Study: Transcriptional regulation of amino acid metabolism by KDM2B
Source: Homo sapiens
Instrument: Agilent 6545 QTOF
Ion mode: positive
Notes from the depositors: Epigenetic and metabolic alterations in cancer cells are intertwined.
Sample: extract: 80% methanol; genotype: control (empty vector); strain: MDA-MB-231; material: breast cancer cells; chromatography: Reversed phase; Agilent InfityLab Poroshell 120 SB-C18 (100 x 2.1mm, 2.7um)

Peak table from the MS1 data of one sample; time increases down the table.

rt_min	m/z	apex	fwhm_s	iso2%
18.03	677.5377	4.3e5	46	-
18.03	205.1615	3.3e5	65	-
18.03	467.4629	3.1e5	51	-
18.03	687.5577	2.3e5	45	-
18.03	710.5964	2.2e5	45	-
18.03	734.5672	2.0e5	19	-
18.03	507.4225	1.5e5	40	-
18.04	441.4112	1.3e6	61	-
18.04	364.2766	1.1e6	55	-
18.04	374.3054	5.6e5	4	-
18.04	760.5834	5.1e5	61	-
18.04	239.2363	4.7e5	5	-
18.04	599.5238	4.2e5	48	-
18.04	980.7969	3.0e5	42	-
18.04	431.2081	2.6e5	4	-
18.04	373.3100	2.2e5	3	-
18.04	474.3090	1.6e5	6	-
18.04	915.8195	1.6e5	26	-
18.05	410.3887	3.5e5	77	-
18.05	375.3280	1.6e5	34	-
18.07	509.3732	7.2e5	6	-
18.08	123.0469	7.5e5	78	-
18.08	365.2694	2.8e5	49	-
18.08	297.1537	2.0e5	29	-
18.08	678.2532	1.7e5	5	-
18.08	337.2213	1.6e5	29	-
18.09	256.2262	5.0e5	3	-
18.09	471.4780	3.4e5	36	-
18.09	270.2784	2.9e5	5	-
18.09	414.4300	2.1e5	3	-
18.10	409.3847	1.1e6	90	-
18.10	606.4757	6.2e5	63	12
18.10	425.3802	5.3e5	74	-
18.10	522.4363	4.4e5	33	-
18.10	399.4019	2.1e5	29	-
18.10	484.4536	1.8e5	70	-
18.11	452.3934	1.1e6	12	-
18.11	902.8173	8.4e5	49	-
18.11	408.3671	6.5e5	13	-
18.11	628.1945	3.4e5	4	-
18.11	680.5472	3.3e5	26	-
18.11	91.0564	3.2e5	3	-
18.11	568.4993	3.1e5	58	-
18.11	269.2466	2.7e5	6	-
18.11	438.4119	2.3e5	23	-
18.11	629.1934	2.3e5	4	-
18.11	744.7066	2.0e5	46	-
18.11	601.4149	1.8e5	58	-
18.11	144.1380	1.7e5	148	-
18.11	556.5293	1.6e5	9	-
18.11	286.2732	1.5e5	6	-
18.12	550.4833	1.3e6	61	-
18.12	315.3066	9.6e5	79	-
18.12	706.6016	9.1e5	48	78
18.12	89.1158	5.7e5	144	-
18.12	479.3924	5.0e5	25	-
18.12	810.7907	4.8e5	42	-
18.12	862.7530	4.2e5	46	35
18.12	361.3122	3.5e5	78	-
18.12	173.0283	2.5e5	66	-
18.12	229.0551	2.0e5	41	-
18.12	602.5350	1.8e5	45	-
18.12	343.3383	1.7e5	40	-
18.12	796.7744	1.6e5	49	-
18.12	423.4005	1.6e5	52	-
18.14	545.4773	1.4e6	57	-
18.14	584.4731	1.4e6	6	-
18.14	527.4663	1.4e6	52	-
18.14	571.5291	1.2e6	33	11
18.14	405.2988	7.0e5	26	-
18.14	589.5591	6.4e5	51	-
18.14	547.4715	3.7e5	48	-
18.14	508.4205	3.6e5	79	-
18.14	523.4202	2.7e5	5	-
18.14	678.5390	2.4e5	44	-
18.14	751.5012	2.3e5	49	-
18.14	705.5857	2.3e5	28	-
18.14	630.5656	1.6e5	51	-
18.15	628.4968	7.1e5	7	-
18.15	562.5046	5.5e5	61	22
18.15	638.5350	4.7e5	47	-
18.15	631.4961	3.6e5	45	-
18.15	600.5255	2.0e5	45	-
18.15	311.1701	1.6e5	40	-
18.16	354.3357	6.2e5	5	-
18.16	135.0802	3.8e5	246	-
18.16	716.5514	1.7e5	9	-
18.16	388.3681	1.5e5	8	-
18.17	439.2030	1.6e5	3	-
18.18	529.4659	1.7e5	48	-
18.18	189.1300	1.6e5	49	-
18.18	316.2832	1.6e5	4	-
18.19	279.2057	5.9e5	58	-
18.19	668.5325	4.0e5	54	-
18.19	383.3984	3.0e5	26	-
18.19	761.5872	2.5e5	58	-
18.19	134.0351	2.3e5	71	-
18.19	615.4547	1.9e5	6	-
18.19	571.9297	1.5e5	6	-
18.19	318.1901	1.5e5	40	-
18.19	637.4676	1.5e5	8	-
18.21	593.4410	2.0e5	8	-
18.21	482.3685	1.8e5	26	-
18.22	117.1022	1.8e5	8	-
18.24	588.5564	1.3e6	63	-
18.24	388.3412	2.9e5	6	-
18.24	483.3466	2.8e5	5	-
18.24	461.3611	2.4e5	40	-
18.24	318.2993	2.0e5	6	-
18.24	117.0910	1.9e5	22	-
18.25	136.1117	2.9e5	90	-
18.25	369.3509	2.1e5	16	-
18.25	659.5263	2.0e5	15	-
18.25	412.2496	1.5e5	7	-
18.26	256.2628	3.3e5	13	-
18.28	355.2511	2.2e5	7	-
18.29	403.2500	7.9e5	8	-
18.29	459.3001	4.5e5	6	-
18.29	658.5243	3.5e5	12	-
18.29	489.3117	2.2e5	5	-
18.29	316.3104	1.7e5	13	-
18.29	625.3812	1.7e5	11	-
18.30	401.3406	1.4e6	6	-
18.30	435.3364	1.8e5	8	-
18.30	515.4124	1.5e5	24	-
18.33	297.2777	5.6e5	6	-
18.36	270.2783	4.0e5	6	-
18.36	117.1022	1.8e5	10	-
18.36	384.3453	1.6e5	5	-
18.37	283.2626	9.9e5	6	-
18.37	300.2888	3.1e5	6	-
18.37	328.3196	2.1e5	6	-
18.37	550.6279	1.9e5	9	-
18.38	532.4389	3.1e5	20	-
18.38	401.3804	3.1e5	8	-
18.41	547.3978	3.7e5	16	-
18.44	83.0607	1.7e5	42	-
18.44	452.3936	1.7e5	8	-
18.45	308.2939	3.7e5	6	-
18.50	120.9793	1.0e6	205	-
18.51	190.0380	2.2e5	35	-
18.52	199.0104	6.7e5	201	-
18.52	374.3253	3.8e5	8	-
18.52	117.0910	1.9e5	11	-
18.52	278.9695	1.8e5	18	-
18.54	125.9860	5.5e5	34	-
18.54	213.1841	2.3e5	10	-
18.58	84.9600	7.7e5	44	-
18.58	168.9797	7.3e5	224	-
18.58	153.0047	5.0e5	45	-
18.58	262.9150	3.9e5	51	-
18.58	144.9803	2.2e5	30	-
18.59	150.0150	5.8e5	35	-
18.60	177.0065	7.5e5	35	-
18.60	138.9829	2.6e5	22	-
18.60	90.0916	1.6e5	54	-
18.61	246.9432	1.6e5	27	-
18.63	112.9997	1.8e5	53	-
18.66	103.0068	5.6e5	32	-
18.66	195.0174	1.8e5	73	-
18.67	172.9782	7.5e5	25	-
18.68	358.2393	1.8e5	12	-
18.74	91.0564	5.3e5	60	-
18.74	174.9749	4.3e5	28	-
18.74	104.0755	4.0e5	9	-
18.74	294.9412	3.7e5	42	-
18.75	131.9611	3.4e5	94	-
18.75	141.0497	2.7e5	29	-
18.82	126.9813	5.1e5	34	-
18.82	152.0083	2.6e5	67	-
18.83	117.1021	2.3e5	19	-
18.83	129.1384	1.8e5	30	-
18.85	171.9784	3.6e5	18	-
18.87	197.0099	1.3e6	62	-
18.87	128.9793	2.5e5	34	-
18.87	218.1645	2.5e5	35	-
18.88	131.1539	1.1e6	24	-
18.91	192.9789	6.7e5	63	-
18.93	161.9974	1.7e5	12	-
18.95	143.1539	5.1e5	28	-
18.96	162.9885	1.4e6	64	-
18.96	192.0079	8.4e5	40	-
18.96	399.1287	2.5e5	24	-
18.96	146.9735	1.7e5	54	-
18.97	160.0051	8.6e5	67	-
18.99	231.1848	1.6e5	30	-
18.99	119.9801	1.5e5	30	-
19.00	141.9581	1.4e6	85	-
19.00	205.9869	8.6e5	55	-
19.00	127.9790	8.6e5	71	-
19.00	139.0540	4.3e5	33	-
19.02	98.9844	1.4e6	73	-
19.03	398.8776	2.7e5	25	-
19.04	278.8875	3.4e5	38	-
19.05	117.1385	4.7e5	28	-
19.06	154.9553	1.1e6	64	-
19.06	130.9625	3.5e5	23	-
19.06	186.9812	3.0e5	61	-
19.06	153.0332	2.8e5	43	-
19.06	246.1958	1.7e5	36	-
